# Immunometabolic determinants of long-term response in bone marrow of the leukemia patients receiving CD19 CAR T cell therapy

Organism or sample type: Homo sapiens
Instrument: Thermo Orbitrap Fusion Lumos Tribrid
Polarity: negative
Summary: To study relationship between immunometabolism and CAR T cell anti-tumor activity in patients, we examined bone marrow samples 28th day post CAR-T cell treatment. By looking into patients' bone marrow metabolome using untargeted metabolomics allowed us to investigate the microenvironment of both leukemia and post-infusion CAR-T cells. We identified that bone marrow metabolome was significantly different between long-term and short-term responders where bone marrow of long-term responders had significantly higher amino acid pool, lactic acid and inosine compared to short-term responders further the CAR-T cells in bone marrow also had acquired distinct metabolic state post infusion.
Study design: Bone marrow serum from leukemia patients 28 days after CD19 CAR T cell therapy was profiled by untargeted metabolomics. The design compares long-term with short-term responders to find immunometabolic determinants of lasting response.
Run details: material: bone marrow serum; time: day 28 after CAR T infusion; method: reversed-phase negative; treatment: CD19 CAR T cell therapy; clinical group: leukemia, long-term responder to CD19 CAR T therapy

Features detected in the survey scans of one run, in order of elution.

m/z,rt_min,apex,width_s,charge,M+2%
287.9268,1.17,3.9e5,3,-,-
289.9239,1.17,2.6e5,3,-,-
308.0996,1.17,2.3e5,5,-,-
229.8848,1.17,2.2e5,3,-,-
173.8432,1.17,2.1e5,11,-,-
260.9657,1.17,2.0e5,3,-,-
175.8402,1.17,1.9e5,12,-,-
137.8921,1.18,4.3e5,7,-,-
209.0670,1.18,3.5e5,5,-,-
207.0045,1.18,2.0e5,5,-,-
149.0460,1.19,6.9e5,5,1,-
125.0182,1.19,3.2e5,2,-,-
316.7081,1.20,2.3e5,9,-,-
173.0936,1.21,5.5e5,3,-,-
256.9914,1.21,1.9e5,5,-,-
178.0645,1.23,3.1e5,3,-,-
227.1042,1.23,2.3e5,2,-,-
154.8988,1.24,2.3e5,20,-,-
156.8956,1.24,1.9e5,24,-,-
146.8671,1.24,1.8e5,9,-,-
144.8700,1.24,1.6e5,13,-,-
152.9962,1.25,4.9e5,3,-,-
164.8396,1.25,3.8e5,9,-,-
152.8805,1.25,3.5e5,9,-,-
169.8508,1.25,2.7e5,6,-,-
166.8361,1.25,2.6e5,8,-,-
124.9917,1.25,2.6e5,2,-,-
136.8779,1.25,2.2e5,4,-,-
166.8550,1.25,2.0e5,7,-,-
138.8756,1.25,1.8e5,3,-,-
178.8792,1.26,8.4e5,13,-,-
180.8762,1.26,6.1e5,10,-,-
632.2061,1.26,2.9e5,3,1,-
154.8770,1.26,2.2e5,7,-,-
119.9472,1.26,1.8e5,3,-,-
374.9929,1.27,7.8e5,7,1,-
432.9520,1.27,4.3e5,5,1,39
351.0157,1.27,4.1e5,9,-,-
401.9544,1.27,3.3e5,4,-,-
290.0887,1.27,2.8e5,4,-,-
410.9702,1.27,2.6e5,5,1,45
490.9116,1.27,2.5e5,6,1,47
342.0000,1.27,2.0e5,9,-,-
459.9131,1.27,1.7e5,4,-,-
154.9190,1.27,1.6e5,25,-,-
174.8874,1.28,5.2e5,7,-,-
154.9286,1.28,3.9e5,17,-,-
352.0150,1.28,3.6e5,9,-,-
300.0400,1.28,3.1e5,3,-,-
144.0669,1.28,2.3e5,3,-,-
176.8843,1.28,2.3e5,9,-,-
411.6538,1.28,1.6e5,4,-,-
119.0351,1.29,1.1e6,3,1,-
413.6508,1.29,2.3e5,3,-,-
132.0304,1.29,2.3e5,4,-,-
295.0055,1.29,2.1e5,10,-,-
175.0363,1.29,2.0e5,3,-,-
151.0072,1.30,8.6e5,5,-,-
110.9759,1.30,4.4e5,3,-,-
176.9938,1.30,4.2e5,3,-,-
386.0337,1.30,2.0e5,5,-,-
208.9657,1.30,1.9e5,4,-,-
162.9088,1.30,1.8e5,13,-,-
188.9079,1.31,8.7e5,6,-,-
506.9052,1.31,3.6e5,5,1,69
160.9129,1.31,2.4e5,5,-,-
564.8639,1.31,1.6e5,5,-,-
566.8609,1.31,1.6e5,6,1,38
368.0098,1.32,1.2e6,8,-,-
448.9468,1.32,9.3e5,6,1,39
225.8976,1.32,6.6e5,6,-,-
426.9648,1.32,6.3e5,6,1,34
190.9050,1.32,3.2e5,6,-,-
227.8946,1.32,2.3e5,5,-,-
388.9924,1.32,2.2e5,8,-,-
389.9919,1.32,2.1e5,5,-,-
215.8686,1.32,1.2e6,7,-,-
190.9732,1.32,4.9e5,3,-,-
212.9549,1.32,4.2e5,3,-,-
254.9818,1.32,3.2e5,3,-,-
270.9134,1.32,2.1e5,3,-,-
221.9027,1.32,2.0e5,4,-,-
257.8793,1.32,2.0e5,3,-,-
192.9702,1.32,1.8e5,3,-,-
217.8657,1.33,7.0e5,7,-,-
275.0886,1.33,5.4e5,4,1,-
241.7937,1.33,1.8e5,7,-,-
297.0707,1.33,1.8e5,3,-,-
257.8193,1.34,1.1e6,3,-,-
153.8687,1.34,9.8e5,3,-,-
155.8658,1.34,6.2e5,3,-,-
259.8163,1.34,3.5e5,3,-,-
258.0026,1.35,4.5e5,5,-,-
142.9987,1.35,2.6e5,2,-,-
173.0092,1.35,1.6e5,4,-,-
119.0350,1.36,9.4e5,4,-,-
191.0199,1.36,9.1e5,4,1,-
250.9838,1.36,8.4e5,3,-,-
288.9575,1.36,7.9e5,3,-,-
115.0037,1.36,6.0e5,5,-,-
135.8948,1.36,4.9e5,3,-,-
259.9995,1.36,3.1e5,5,-,-
114.9342,1.36,3.0e5,14,-,-
347.1552,1.36,2.8e5,3,-,-
240.0365,1.36,2.0e5,4,-,-
325.9902,1.36,1.9e5,5,-,-
341.1475,1.36,1.8e5,3,-,-
222.0259,1.36,1.7e5,4,-,-
137.8919,1.36,1.6e5,3,-,-
348.1681,1.37,1.1e6,2,1,-
124.1219,1.37,7.7e5,3,-,-
117.9287,1.37,7.4e5,15,1,-
163.0612,1.37,6.9e5,2,-,-
115.9208,1.37,5.8e5,4,1,-
135.0300,1.37,5.6e5,8,-,-
122.8942,1.37,5.0e5,5,-,-
207.0444,1.37,5.0e5,3,-,-
473.2973,1.37,4.9e5,2,-,-
141.9126,1.37,4.8e5,4,-,-
112.0404,1.37,4.4e5,3,-,-
427.2919,1.37,4.2e5,2,-,-
338.1394,1.37,4.1e5,2,-,-
394.1735,1.37,4.1e5,2,-,-
123.9465,1.37,4.0e5,3,-,-
100.9337,1.37,3.5e5,4,-,-
357.1839,1.37,3.0e5,2,-,-
250.0653,1.37,2.8e5,4,-,-
460.1296,1.37,2.6e5,3,-,-
190.0180,1.37,2.6e5,3,-,-
260.0233,1.37,2.6e5,3,-,-
215.0261,1.37,2.5e5,3,-,-
252.0609,1.37,2.5e5,4,-,-
270.0520,1.37,2.4e5,4,-,-
170.8709,1.37,2.4e5,7,-,-
123.9020,1.37,2.4e5,3,-,-
232.0546,1.37,2.4e5,4,-,-
161.0456,1.37,2.4e5,150,-,-
161.8572,1.37,2.3e5,5,-,-
164.9274,1.37,2.3e5,11,-,-
276.0646,1.37,2.3e5,3,-,-
225.0546,1.37,2.3e5,3,-,-
249.9946,1.37,2.2e5,2,-,-
126.8811,1.37,2.2e5,9,-,-
259.0155,1.37,2.2e5,4,-,-
336.0190,1.37,2.0e5,5,-,-
277.0638,1.37,2.0e5,4,-,-
242.0326,1.37,1.9e5,4,-,-
273.2091,1.37,1.8e5,3,-,-
118.9270,1.37,1.8e5,14,-,-
102.9569,1.37,1.8e5,11,-,-
269.0443,1.37,1.8e5,6,-,-
351.1764,1.37,1.7e5,3,-,-
304.1784,1.37,1.7e5,2,-,-
143.9097,1.37,1.6e5,4,-,-
105.9359,1.37,1.6e5,3,-,-
444.3442,1.37,1.6e5,2,-,-
340.1179,1.38,3.5e5,3,-,-
465.2470,1.38,2.2e5,2,-,-
386.1233,1.38,1.7e5,3,-,-
267.1098,1.39,6.2e5,2,-,-
276.9132,1.39,5.5e5,3,-,-
278.9101,1.39,5.1e5,3,-,-
259.9810,1.39,4.4e5,3,-,-
240.9366,1.39,3.6e5,3,-,-
242.9336,1.39,2.4e5,3,-,-
280.9072,1.39,1.8e5,3,-,-
261.9780,1.39,1.7e5,3,-,-
157.9010,1.40,8.9e5,3,-,-
270.0098,1.40,6.3e5,4,-,-
144.9675,1.40,3.3e5,4,-,-
183.8484,1.41,6.7e5,4,-,-
185.8454,1.41,4.3e5,4,-,-
148.8796,1.41,3.1e5,5,-,-
673.2312,1.41,2.1e5,3,1,-
176.8750,1.42,6.7e5,5,-,-
241.8237,1.42,5.9e5,4,-,-
243.8204,1.42,4.2e5,4,-,-
199.8811,1.42,2.8e5,4,-,-
251.8524,1.42,2.5e5,3,-,-
178.8720,1.42,2.1e5,5,-,-
217.0830,1.42,2.1e5,3,-,-
184.0980,1.42,2.0e5,3,-,-
228.8461,1.43,1.0e6,5,-,-
230.8430,1.43,7.1e5,4,-,-
280.8253,1.43,2.4e5,4,-,-
155.0099,1.43,2.0e5,4,-,-
216.8219,1.43,1.6e5,4,-,-
153.0307,1.43,6.4e5,3,-,-
301.0211,1.43,4.1e5,3,-,-
187.1089,1.43,3.2e5,2,-,-
278.8285,1.43,3.1e5,4,-,-
166.0181,1.43,2.9e5,3,-,-
142.9139,1.43,2.2e5,4,-,-
311.0500,1.43,2.0e5,3,-,-
197.9024,1.43,1.9e5,4,-,-
217.8656,1.44,8.8e5,4,-,-
225.8974,1.44,8.6e5,4,-,-
188.9077,1.44,8.5e5,4,-,-
351.0570,1.44,5.7e5,3,1,-
146.0823,1.44,4.8e5,3,-,-
135.9021,1.44,3.6e5,11,-,-
221.8425,1.44,3.4e5,4,-,-
174.9562,1.44,3.3e5,8,-,-
161.8500,1.44,3.2e5,4,-,-
190.9047,1.44,3.2e5,4,-,-
163.8471,1.44,3.1e5,4,-,-
227.8945,1.44,2.9e5,4,-,-
312.1091,1.44,2.8e5,2,-,-
132.9179,1.44,2.5e5,13,-,-
114.9517,1.44,2.5e5,10,-,-
160.9128,1.44,2.2e5,4,-,-
203.8443,1.44,1.9e5,4,-,-
190.9285,1.44,1.8e5,4,-,-
255.8223,1.45,1.2e6,4,-,-
219.8455,1.45,4.9e5,4,-,-
145.9309,1.45,4.1e5,6,-,-
170.9415,1.45,4.0e5,4,-,-
207.9311,1.45,3.9e5,4,-,-
116.0353,1.45,3.7e5,2,-,-
172.9372,1.45,3.4e5,5,-,-
197.9402,1.45,2.2e5,4,-,-
196.9412,1.45,2.1e5,4,-,-
200.9332,1.45,1.8e5,4,-,-
265.8509,1.45,1.7e5,4,-,-
168.0179,1.46,7.9e5,2,1,-
226.9768,1.46,6.7e5,2,-,-
259.8162,1.46,3.9e5,4,-,-
222.0496,1.46,1.9e5,2,-,-
173.9940,1.46,1.6e5,2,-,-
235.0085,1.47,9.8e5,2,-,-
320.9594,1.47,7.7e5,2,-,-
311.9438,1.47,5.5e5,2,-,-
166.0138,1.47,4.0e5,3,-,-
286.9705,1.47,3.5e5,3,-,-
373.0263,1.47,3.2e5,4,-,-
379.0134,1.47,3.2e5,3,-,-
373.0054,1.47,2.4e5,2,-,-
165.0058,1.47,2.4e5,5,-,-
537.0344,1.47,1.8e5,3,-,-
264.9885,1.48,4.5e5,2,-,-
671.1126,1.48,3.8e5,4,-,-
318.9802,1.48,3.5e5,2,-,-
248.9357,1.48,3.1e5,4,-,-
257.0163,1.48,1.8e5,2,-,-
264.9518,1.48,1.7e5,3,-,-
1211.2632,1.49,1.1e6,2,-,-
313.0428,1.49,1.1e6,2,-,-
794.1375,1.49,9.9e5,3,1,83
792.1352,1.49,8.4e5,3,-,-
793.1369,1.49,8.1e5,3,-,-
962.1654,1.49,5.4e5,2,-,-
791.1358,1.49,5.3e5,3,-,-
598.1229,1.49,5.3e5,2,-,-
477.9929,1.49,5.0e5,2,-,-
640.1028,1.49,4.2e5,4,-,-
267.9460,1.49,4.1e5,5,-,-
960.1633,1.49,4.1e5,2,-,-
606.0716,1.49,3.9e5,2,-,-
638.1017,1.49,3.7e5,3,-,-
178.2950,1.49,3.6e5,2,-,-
787.1495,1.49,3.4e5,2,-,-
606.1871,1.49,3.1e5,2,-,-
254.9817,1.49,2.8e5,4,-,-
637.1020,1.49,2.5e5,3,-,-
384.9327,1.49,2.3e5,2,-,-
740.1657,1.50,7.7e5,2,-,-
827.1078,1.50,6.7e5,3,-,-
738.1634,1.50,5.6e5,2,-,-
306.9376,1.50,5.4e5,5,-,-
325.0417,1.50,5.3e5,2,-,-
762.1475,1.50,5.2e5,2,-,-
742.1678,1.50,4.9e5,2,-,-
101.0244,1.50,4.9e5,2,-,-
748.1473,1.50,4.6e5,2,1,86
174.0408,1.50,4.5e5,2,-,-
389.0059,1.50,4.4e5,3,-,-
745.0692,1.50,4.3e5,3,-,-
749.0731,1.50,4.2e5,3,-,-
225.0629,1.50,4.2e5,4,-,-
390.0053,1.50,4.1e5,3,-,-
642.1051,1.50,3.9e5,3,1,34
694.1589,1.50,3.5e5,2,-,-
639.1026,1.50,3.4e5,4,-,-
761.1471,1.50,3.2e5,2,-,-
672.1142,1.50,3.1e5,4,-,-
136.0282,1.50,3.0e5,3,-,-
702.0960,1.50,3.0e5,3,-,-
300.9374,1.50,2.9e5,3,-,-
744.0690,1.50,2.7e5,3,-,-
752.1512,1.50,2.6e5,2,-,-
700.0946,1.50,2.5e5,4,-,-
305.9367,1.50,2.5e5,2,-,-
674.1172,1.50,2.5e5,4,-,-
696.1610,1.50,2.5e5,2,-,-
286.1748,1.50,2.4e5,2,-,-
704.0986,1.50,2.4e5,3,-,-
701.0955,1.50,2.3e5,3,-,-
722.0631,1.50,2.2e5,2,-,-
724.0669,1.50,2.1e5,2,-,-
704.0528,1.50,2.1e5,2,-,-
693.1587,1.50,1.9e5,2,-,-
706.0552,1.50,1.9e5,3,-,-
691.1567,1.50,1.8e5,2,-,-
302.9360,1.50,1.6e5,3,-,-
703.0513,1.50,1.6e5,3,-,-
279.0346,1.51,1.1e6,4,-,-
715.1407,1.51,1.1e6,3,-,-
828.1080,1.51,7.9e5,3,1,70
713.1391,1.51,7.8e5,3,-,-
187.0420,1.51,7.6e5,3,-,-
197.0680,1.51,7.6e5,4,-,-
662.0848,1.51,6.8e5,4,1,101
826.1062,1.51,5.8e5,2,-,-
661.0847,1.51,5.5e5,3,-,-
747.0704,1.51,4.8e5,3,-,-
660.0839,1.51,4.7e5,4,-,-
234.9147,1.51,4.1e5,4,-,-
746.0709,1.51,4.0e5,2,-,-
825.1063,1.51,3.8e5,2,-,-
303.9364,1.51,3.4e5,2,-,-
659.0839,1.51,3.4e5,4,-,-
304.9353,1.51,3.3e5,3,-,-
421.9786,1.51,3.3e5,3,-,-
247.0448,1.51,3.1e5,2,-,-
232.9139,1.51,3.0e5,4,-,-
670.1127,1.51,3.0e5,4,-,-
188.9495,1.51,2.9e5,6,-,-
372.0239,1.51,2.9e5,2,-,-
228.9161,1.51,2.5e5,4,-,-
308.9379,1.51,2.5e5,4,-,-
345.9410,1.51,2.1e5,4,-,-
241.9830,1.51,1.9e5,4,-,-
287.9573,1.51,1.8e5,3,-,-
852.0920,1.51,1.7e5,4,-,-
236.9167,1.51,1.6e5,4,-,-
311.0095,1.52,7.5e5,3,-,-
312.0088,1.52,6.7e5,4,-,-
240.9836,1.52,5.5e5,4,-,-
187.9778,1.52,5.5e5,4,-,-
229.9724,1.52,5.3e5,4,-,-
266.9829,1.52,4.7e5,4,-,-
123.9465,1.52,3.5e5,5,-,-
412.9834,1.52,3.5e5,4,-,-
155.9521,1.52,3.4e5,4,-,-
455.9483,1.52,3.4e5,2,-,-
503.0151,1.52,3.1e5,3,-,-
173.9626,1.52,2.2e5,4,-,-
558.9671,1.52,1.9e5,2,-,-
332.9615,1.52,1.6e5,4,-,-
255.8223,1.53,1.2e6,3,-,-
257.8192,1.53,1.2e6,3,-,-
125.8732,1.53,1.0e6,4,-,-
159.8602,1.53,8.3e5,4,-,-
127.8703,1.53,7.6e5,3,-,-
203.0142,1.53,6.3e5,4,-,-
147.0300,1.53,5.7e5,4,-,-
263.0085,1.53,5.3e5,4,-,-
343.9814,1.53,4.5e5,4,-,-
267.9821,1.53,4.5e5,4,-,-
259.8162,1.53,4.3e5,3,-,-
318.9609,1.53,3.8e5,4,-,-
392.9452,1.53,3.8e5,3,1,49
223.9181,1.53,3.6e5,4,-,-
402.9742,1.53,3.5e5,3,-,-
332.9914,1.53,3.4e5,3,-,-
333.9908,1.53,3.1e5,4,-,-
307.0350,1.53,3.1e5,4,-,-
205.8397,1.53,3.0e5,3,-,-
232.9755,1.53,3.0e5,4,-,-
464.9638,1.53,2.8e5,2,1,-
219.8455,1.53,2.7e5,3,-,-
207.8368,1.53,2.7e5,4,-,-
447.0005,1.53,2.7e5,3,-,-
217.8834,1.53,2.5e5,3,-,-
234.9759,1.53,2.5e5,4,-,-
386.8437,1.53,2.4e5,4,-,-
348.1021,1.53,2.3e5,3,-,-
406.9963,1.53,2.2e5,3,-,-
169.8994,1.53,2.1e5,3,-,-
224.9885,1.53,1.8e5,4,-,-
227.9733,1.53,1.8e5,4,-,-
211.8940,1.53,1.7e5,2,-,-
221.8426,1.53,1.7e5,3,-,-
486.9460,1.53,1.6e5,2,-,-
411.9691,1.53,1.6e5,3,-,-
258.9495,1.54,9.4e5,4,1,40
151.0071,1.54,9.0e5,3,-,-
148.9802,1.54,5.3e5,4,-,-
201.8021,1.54,4.1e5,2,-,-
178.9205,1.54,3.1e5,4,-,-
171.9469,1.54,3.0e5,5,-,-
164.8363,1.54,2.7e5,4,-,-
193.8157,1.54,1.9e5,2,-,-
208.9738,1.54,1.7e5,4,-,-
228.9423,1.54,1.7e5,4,-,-
114.0276,1.55,9.4e5,2,-,-
385.0552,1.55,4.4e5,4,-,-
233.9469,1.55,4.0e5,7,-,-
122.8942,1.55,3.4e5,8,-,-
113.0213,1.56,1.2e6,2,-,-
